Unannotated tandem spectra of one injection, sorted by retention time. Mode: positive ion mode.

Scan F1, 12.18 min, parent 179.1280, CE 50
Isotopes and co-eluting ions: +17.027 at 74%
<peaks>
48.9093;82%
56.6351;85%
82.7036;86%
89.8133;80%
130.7504;83%
137.5142;100%
</peaks>

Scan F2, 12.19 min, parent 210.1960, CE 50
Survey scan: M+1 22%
<peaks>
84.0859;66%
94.0207;100%
126.1601;79%
178.8666;90%
</peaks>

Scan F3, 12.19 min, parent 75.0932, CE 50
<peaks>
40.5723;34%
46.0649;79%
46.9874;35%
47.0684;100%
</peaks>

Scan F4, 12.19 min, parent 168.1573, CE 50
<peaks>
57.9613;91%
84.9588;100%
90.0098;91%
90.8819;91%
</peaks>

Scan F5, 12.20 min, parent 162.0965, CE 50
<peaks>
86.0660;4%
87.0737;9%
98.0612;7%
100.0771;6%
115.0879;100%
162.0968;18%
</peaks>

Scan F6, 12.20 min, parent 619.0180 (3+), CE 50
<peaks>
153.6575;57%
239.4662;52%
388.2034;66%
543.2643;54%
1591.6624;100%
</peaks>

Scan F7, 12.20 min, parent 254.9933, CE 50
<peaks>
73.2994;47%
155.9983;80%
159.4331;44%
164.9985;70%
183.0085;100%
235.7165;48%
</peaks>

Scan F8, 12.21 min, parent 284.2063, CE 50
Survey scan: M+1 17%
<peaks>
58.4105;74%
82.5812;71%
133.2587;79%
181.8351;77%
228.4193;100%
</peaks>

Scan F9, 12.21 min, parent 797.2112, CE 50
<peaks>
548.9465;94%
754.8032;100%
</peaks>

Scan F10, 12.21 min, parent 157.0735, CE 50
<peaks>
84.0639;7%
94.0482;7%
96.0641;5%
110.0707;19%
111.0749;100%
118.9142;3%
151.9706;3%
</peaks>

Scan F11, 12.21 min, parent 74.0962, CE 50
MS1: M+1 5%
<peaks>
46.0650;11%
74.0963;100%
</peaks>

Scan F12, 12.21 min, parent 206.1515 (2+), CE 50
<peaks>
54.9170;6%
58.0651;30%
60.0807;11%
70.0650;14%
73.7500;5%
84.0806;33%
94.7712;6%
126.8406;5%
128.1080;7%
138.0910;7%
170.2891;5%
206.1518;100%
241.1546;12%
357.4032;6%
</peaks>

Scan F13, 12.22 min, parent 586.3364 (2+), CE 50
<peaks>
160.1894;91%
217.7334;100%
326.1086;92%
</peaks>

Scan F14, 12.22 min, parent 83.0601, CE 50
<peaks>
42.0338;100%
83.0602;28%
</peaks>

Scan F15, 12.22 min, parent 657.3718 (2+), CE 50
<peaks>
147.0154;92%
152.6383;95%
153.6924;96%
202.8203;99%
223.8526;90%
368.3357;100%
711.3295;99%
982.3221;98%
</peaks>

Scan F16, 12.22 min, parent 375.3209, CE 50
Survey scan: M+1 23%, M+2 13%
<peaks>
62.3187;77%
63.8006;87%
68.0915;93%
69.4360;81%
145.0054;84%
155.3623;100%
192.6284;80%
</peaks>

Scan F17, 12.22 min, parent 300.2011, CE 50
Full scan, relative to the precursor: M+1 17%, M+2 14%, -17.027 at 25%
<peaks>
60.0864;80%
64.0348;86%
66.9303;84%
74.9226;84%
77.0938;100%
95.0918;87%
103.9683;80%
105.0044;86%
111.8823;82%
231.0292;83%
232.1533;82%
240.0558;85%
257.2654;91%
278.1093;85%
</peaks>

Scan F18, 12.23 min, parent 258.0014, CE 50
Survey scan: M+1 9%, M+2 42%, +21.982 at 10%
<peaks>
56.1700;63%
77.4555;63%
78.2661;59%
131.3955;61%
168.0069;100%
220.6859;54%
</peaks>

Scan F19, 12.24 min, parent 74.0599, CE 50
<peaks>
46.0650;100%
74.0600;6%
</peaks>

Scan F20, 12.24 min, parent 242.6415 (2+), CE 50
<peaks>
58.0650;62%
67.0541;19%
84.0806;100%
88.0392;72%
98.0784;14%
134.0448;17%
153.6125;23%
185.1284;27%
195.1495;15%
240.1706;52%
242.6413;40%
306.2162;30%
351.2391;19%
369.2497;18%
</peaks>

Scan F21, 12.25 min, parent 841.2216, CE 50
<peaks>
611.5158;100%
</peaks>

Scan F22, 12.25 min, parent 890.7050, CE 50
<peaks>
590.4158;100%
</peaks>

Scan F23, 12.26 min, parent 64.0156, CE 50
<peaks>
40.2925;82%
41.5096;79%
46.1505;87%
50.9088;100%
61.7277;88%
</peaks>

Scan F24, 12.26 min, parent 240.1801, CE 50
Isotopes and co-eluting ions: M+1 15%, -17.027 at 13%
<peaks>
69.7434;95%
192.3818;100%
</peaks>

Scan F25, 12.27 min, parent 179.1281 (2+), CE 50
<peaks>
84.0811;100%
107.9581;83%
153.5937;71%
</peaks>

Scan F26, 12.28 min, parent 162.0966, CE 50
<peaks>
86.0658;4%
87.0736;11%
98.0613;7%
100.0770;8%
115.0880;100%
162.0967;12%
</peaks>

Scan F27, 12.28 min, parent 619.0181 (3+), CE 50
<peaks>
233.4584;86%
248.5458;94%
276.5836;90%
341.2466;95%
535.6368;98%
785.1236;100%
</peaks>

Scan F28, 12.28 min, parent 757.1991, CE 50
<peaks>
99.5921;64%
104.5028;68%
110.0714;100%
145.3211;66%
164.2795;64%
</peaks>

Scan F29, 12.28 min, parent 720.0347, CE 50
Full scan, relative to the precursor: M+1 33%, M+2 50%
<peaks>
134.0508;26%
134.1622;31%
289.9594;49%
403.9899;100%
418.9589;34%
483.9567;70%
549.3195;38%
590.0416;36%
</peaks>

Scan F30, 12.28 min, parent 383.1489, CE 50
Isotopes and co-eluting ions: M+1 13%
<peaks>
57.8964;47%
108.0561;91%
127.0326;100%
339.1545;57%
352.7359;47%
</peaks>

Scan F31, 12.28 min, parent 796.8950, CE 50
<peaks>
84.0808;69%
110.0714;100%
309.0360;41%
588.1346;40%
773.4820;35%
</peaks>

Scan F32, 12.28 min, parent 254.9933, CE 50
<peaks>
72.8392;97%
122.5660;96%
169.2437;91%
183.0098;100%
217.0959;99%
240.1770;94%
</peaks>

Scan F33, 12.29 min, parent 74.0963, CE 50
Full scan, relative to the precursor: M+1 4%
<peaks>
46.0651;11%
74.0964;100%
</peaks>

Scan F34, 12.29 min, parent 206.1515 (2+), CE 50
<peaks>
57.0529;10%
58.0652;46%
60.0807;12%
70.0652;24%
84.0810;41%
92.9132;10%
93.7974;11%
206.1523;100%
241.1551;17%
</peaks>

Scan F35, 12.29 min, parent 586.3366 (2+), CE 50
<peaks>
129.1025;100%
141.1028;78%
143.8977;61%
178.8865;63%
185.1642;96%
186.9431;65%
325.6435;67%
385.4911;67%
436.7455;96%
1141.8925;68%
</peaks>

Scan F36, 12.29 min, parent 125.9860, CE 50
<peaks>
60.5827;49%
69.2290;58%
79.3017;55%
84.9601;65%
108.0444;100%
</peaks>

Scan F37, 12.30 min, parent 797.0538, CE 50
<peaks>
84.0808;89%
86.0964;65%
107.9545;28%
110.0716;100%
120.0810;51%
129.1028;32%
151.1548;29%
162.0080;29%
205.1959;37%
209.0007;29%
</peaks>

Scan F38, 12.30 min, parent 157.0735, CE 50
<peaks>
41.9927;2%
51.9035;2%
52.9774;2%
83.0608;5%
84.0638;11%
94.0481;9%
96.0638;9%
110.0713;28%
111.0750;100%
</peaks>

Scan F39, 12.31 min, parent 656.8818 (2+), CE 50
<peaks>
146.7991;81%
200.9607;86%
213.3908;81%
213.8050;90%
305.6530;82%
638.7297;81%
644.0451;100%
665.4620;82%
687.3531;85%
787.6048;83%
850.8839;84%
882.1224;93%
938.9899;91%
1143.6240;94%
</peaks>

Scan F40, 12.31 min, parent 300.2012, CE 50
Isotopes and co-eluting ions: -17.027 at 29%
<peaks>
78.7651;92%
97.2190;100%
102.5984;98%
108.4636;84%
161.8865;90%
188.7392;78%
</peaks>

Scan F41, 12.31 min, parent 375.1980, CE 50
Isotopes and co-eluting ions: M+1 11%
<peaks>
63.9297;92%
83.6379;86%
162.4319;90%
227.3429;85%
253.6112;100%
375.2020;97%
</peaks>

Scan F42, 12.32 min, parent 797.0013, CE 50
<peaks>
409.8872;72%
458.4247;70%
470.2415;100%
493.7858;73%
507.0721;79%
540.3347;72%
570.9482;85%
586.9498;77%
590.7888;79%
599.0114;72%
660.2866;75%
693.3739;76%
734.4230;99%
749.9369;74%
</peaks>

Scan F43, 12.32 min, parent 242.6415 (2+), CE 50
<peaks>
58.0651;61%
67.0542;16%
74.0238;16%
84.0806;100%
88.0393;62%
98.0784;16%
134.0459;26%
153.6127;23%
185.1282;28%
240.1705;50%
242.6418;38%
306.2169;30%
351.2372;28%
369.2493;28%
</peaks>

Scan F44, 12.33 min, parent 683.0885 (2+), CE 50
<peaks>
166.1681;68%
226.6761;68%
228.4258;100%
229.7434;68%
700.4196;72%
712.5300;80%
856.1805;75%
</peaks>

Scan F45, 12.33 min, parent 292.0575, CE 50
<peaks>
57.8831;15%
62.6454;17%
80.0495;100%
94.8608;19%
97.0284;50%
161.4704;17%
183.3977;19%
251.5969;17%
</peaks>

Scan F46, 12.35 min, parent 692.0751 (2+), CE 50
<peaks>
324.8268;90%
548.9338;100%
</peaks>

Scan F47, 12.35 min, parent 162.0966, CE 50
<peaks>
86.0660;3%
87.0736;11%
98.0614;8%
100.0768;8%
115.0880;100%
162.0971;13%
</peaks>

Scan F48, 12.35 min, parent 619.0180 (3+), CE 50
<peaks>
158.5526;92%
161.8593;100%
391.6617;94%
540.2656;87%
929.2219;99%
</peaks>

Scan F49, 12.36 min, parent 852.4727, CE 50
<peaks>
90.0343;84%
112.9771;100%
125.1391;97%
508.1568;77%
672.5574;94%
</peaks>

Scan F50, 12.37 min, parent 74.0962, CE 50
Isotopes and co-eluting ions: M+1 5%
<peaks>
46.0651;12%
74.0964;100%
</peaks>

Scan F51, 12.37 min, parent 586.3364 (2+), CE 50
<peaks>
129.1025;100%
130.0867;35%
135.2496;31%
141.1026;45%
185.1649;67%
213.1582;45%
436.7446;84%
480.2638;51%
486.9806;35%
532.7796;34%
704.4036;35%
718.1294;31%
872.4832;53%
959.4973;53%
</peaks>

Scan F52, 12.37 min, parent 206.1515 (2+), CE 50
<peaks>
52.1204;11%
53.0740;13%
58.0652;35%
58.9431;11%
65.1592;11%
70.0652;31%
84.0809;41%
95.2834;13%
95.2909;13%
101.3132;13%
206.1519;100%
241.1541;14%
294.6896;12%
</peaks>

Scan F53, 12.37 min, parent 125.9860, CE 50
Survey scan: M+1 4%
<peaks>
74.9518;44%
84.9598;62%
108.0441;100%
</peaks>

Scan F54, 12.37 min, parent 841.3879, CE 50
<peaks>
750.2476;100%
</peaks>

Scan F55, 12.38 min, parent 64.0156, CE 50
<peaks>
40.6665;95%
44.7496;100%
</peaks>

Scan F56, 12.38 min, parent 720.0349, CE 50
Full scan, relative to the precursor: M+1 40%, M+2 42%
<peaks>
136.0621;57%
172.8253;31%
371.3071;31%
376.4007;38%
403.9915;95%
483.9544;100%
588.0546;34%
706.5593;34%
</peaks>

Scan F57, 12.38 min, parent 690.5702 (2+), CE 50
<peaks>
335.9572;100%
386.1690;97%
804.0732;92%
</peaks>

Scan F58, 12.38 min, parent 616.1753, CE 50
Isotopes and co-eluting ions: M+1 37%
<peaks>
65.0485;24%
77.1013;29%
497.1415;65%
498.1534;100%
557.1630;84%
616.1772;95%
</peaks>

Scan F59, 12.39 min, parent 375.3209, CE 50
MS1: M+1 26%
<peaks>
53.4042;85%
64.4369;84%
76.2128;76%
85.3709;99%
122.4836;99%
129.7583;100%
</peaks>

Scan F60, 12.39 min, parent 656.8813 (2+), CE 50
<peaks>
303.2390;96%
407.1244;90%
796.7066;93%
1048.1400;100%
1063.6185;84%
</peaks>

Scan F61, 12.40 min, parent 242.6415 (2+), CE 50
<peaks>
58.0650;68%
67.0541;21%
84.0807;100%
88.0392;74%
98.0781;15%
134.0447;30%
153.6125;26%
185.1283;24%
195.1488;14%
240.1705;56%
242.6418;38%
306.2172;38%
351.2399;21%
369.2485;24%
</peaks>

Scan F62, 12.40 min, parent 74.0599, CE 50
<peaks>
46.0650;100%
74.0601;8%
</peaks>

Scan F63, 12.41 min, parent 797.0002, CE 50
<peaks>
477.8370;100%
</peaks>

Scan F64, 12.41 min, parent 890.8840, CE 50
<peaks>
455.0830;80%
462.9333;71%
525.8394;78%
534.5341;73%
537.0404;73%
541.3715;100%
559.7428;84%
607.6767;72%
742.7491;81%
748.4318;79%
752.2486;87%
792.8141;93%
867.8157;77%
878.2809;75%
</peaks>

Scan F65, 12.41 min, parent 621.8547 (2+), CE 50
<peaks>
328.6495;100%
659.7246;100%
</peaks>

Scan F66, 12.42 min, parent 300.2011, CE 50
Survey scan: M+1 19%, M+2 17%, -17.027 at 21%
<peaks>
61.6435;80%
97.6697;94%
119.6319;92%
121.6376;86%
129.7583;84%
139.4509;86%
148.7659;89%
152.2791;100%
168.1437;83%
234.8760;100%
</peaks>

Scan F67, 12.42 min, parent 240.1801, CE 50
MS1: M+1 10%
<peaks>
55.7745;96%
81.1385;78%
82.5643;86%
85.1966;99%
103.6286;85%
111.0753;81%
112.4552;91%
129.0374;96%
144.7195;85%
161.5038;100%
166.4950;87%
</peaks>

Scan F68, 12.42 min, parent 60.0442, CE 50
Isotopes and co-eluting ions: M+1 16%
<peaks>
42.0337;3%
43.0178;36%
60.0443;100%
</peaks>

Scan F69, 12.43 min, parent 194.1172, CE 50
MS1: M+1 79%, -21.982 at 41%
<peaks>
56.9878;8%
58.0652;20%
107.0493;23%
135.0439;100%
194.1180;47%
</peaks>

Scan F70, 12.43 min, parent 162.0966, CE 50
<peaks>
113.2885;11%
115.0878;100%
158.0933;11%
162.0970;13%
</peaks>

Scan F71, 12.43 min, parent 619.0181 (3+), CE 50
<peaks>
243.8219;88%
368.1028;100%
392.9678;91%
855.5189;92%
</peaks>

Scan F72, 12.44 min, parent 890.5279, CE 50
<peaks>
618.0581;100%
</peaks>

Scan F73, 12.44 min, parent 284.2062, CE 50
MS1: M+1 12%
<peaks>
67.4463;99%
70.4011;94%
94.1313;90%
110.7433;100%
111.0000;94%
121.5985;100%
</peaks>

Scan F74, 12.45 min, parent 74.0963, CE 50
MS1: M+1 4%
<peaks>
46.0651;11%
74.0964;100%
</peaks>

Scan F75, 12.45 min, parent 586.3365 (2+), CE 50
<peaks>
129.1027;57%
157.0967;30%
185.0921;20%
185.1651;100%
200.5062;20%
213.1594;40%
284.1254;23%
314.0512;20%
436.7447;65%
480.2625;39%
704.4006;28%
848.9089;20%
872.4828;36%
959.5092;33%
</peaks>

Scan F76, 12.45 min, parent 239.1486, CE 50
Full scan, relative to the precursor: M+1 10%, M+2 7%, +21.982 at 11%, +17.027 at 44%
<peaks>
65.0050;22%
70.0656;26%
89.0598;100%
131.0443;27%
156.8943;25%
</peaks>

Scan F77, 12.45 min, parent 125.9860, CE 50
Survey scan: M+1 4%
<peaks>
70.9970;48%
84.9597;85%
91.9288;53%
108.0446;100%
</peaks>

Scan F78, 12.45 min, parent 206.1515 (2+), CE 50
<peaks>
58.0652;24%
61.7673;12%
84.0809;35%
117.1305;11%
133.0815;11%
206.1517;100%
</peaks>

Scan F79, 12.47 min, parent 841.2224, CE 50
<peaks>
420.1180;80%
488.2906;90%
517.7867;84%
599.1494;77%
619.8300;77%
624.2487;78%
649.8741;100%
654.3716;82%
672.0585;92%
674.1268;84%
692.8116;80%
746.4093;80%
765.5729;95%
811.4630;80%
</peaks>

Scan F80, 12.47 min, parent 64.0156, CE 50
<peaks>
45.4718;100%
50.4853;89%
</peaks>

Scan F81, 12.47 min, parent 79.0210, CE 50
<peaks>
63.9975;27%
79.0208;100%
</peaks>

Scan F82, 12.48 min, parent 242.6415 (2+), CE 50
<peaks>
58.0651;66%
67.0543;20%
74.0233;18%
84.0807;100%
88.0392;74%
98.0782;16%
134.0447;25%
153.6124;27%
185.1282;26%
240.1704;52%
242.6416;39%
306.2177;36%
351.2395;22%
369.2503;22%
</peaks>

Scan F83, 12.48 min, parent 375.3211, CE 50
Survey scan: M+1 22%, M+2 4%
<peaks>
54.0901;89%
82.9566;100%
84.8231;100%
126.3617;83%
181.9100;91%
182.8216;89%
</peaks>

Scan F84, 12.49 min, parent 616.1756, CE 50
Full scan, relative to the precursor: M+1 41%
<peaks>
67.0337;23%
90.8734;22%
318.8035;26%
406.2966;25%
497.1411;56%
498.1522;61%
557.1620;82%
616.1754;100%
</peaks>

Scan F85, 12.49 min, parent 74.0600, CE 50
<peaks>
46.0651;100%
74.0603;8%
</peaks>

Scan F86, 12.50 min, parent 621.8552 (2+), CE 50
<peaks>
145.0543;71%
246.7369;83%
257.5591;78%
584.1425;100%
</peaks>

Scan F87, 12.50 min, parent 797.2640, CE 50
<peaks>
663.5825;100%
</peaks>

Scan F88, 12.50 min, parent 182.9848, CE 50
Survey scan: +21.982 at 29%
<peaks>
47.0004;100%
74.8426;98%
79.0716;85%
85.2257;93%
87.4643;88%
104.2123;90%
111.3827;96%
</peaks>

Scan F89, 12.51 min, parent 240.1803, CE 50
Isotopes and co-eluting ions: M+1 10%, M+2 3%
<peaks>
61.7943;99%
65.8787;100%
116.5215;96%
</peaks>

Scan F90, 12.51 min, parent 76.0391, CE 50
<peaks>
41.3606;96%
76.0393;100%
</peaks>

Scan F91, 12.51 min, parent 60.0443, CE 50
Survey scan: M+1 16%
<peaks>
42.0337;3%
43.0178;37%
50.7196;1%
60.0443;100%
</peaks>

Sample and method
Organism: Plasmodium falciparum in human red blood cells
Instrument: Thermo Orbitrap Exploris 240
Sample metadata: strain: PfD7-GFP; treatment: vehicle (DMSO); material: red blood cells; health: infected; time: 8 h; chromatography: HILIC; Atlantis Premier BEH Z-HILIC (100 x 2.1mm, 1.7um)
Project: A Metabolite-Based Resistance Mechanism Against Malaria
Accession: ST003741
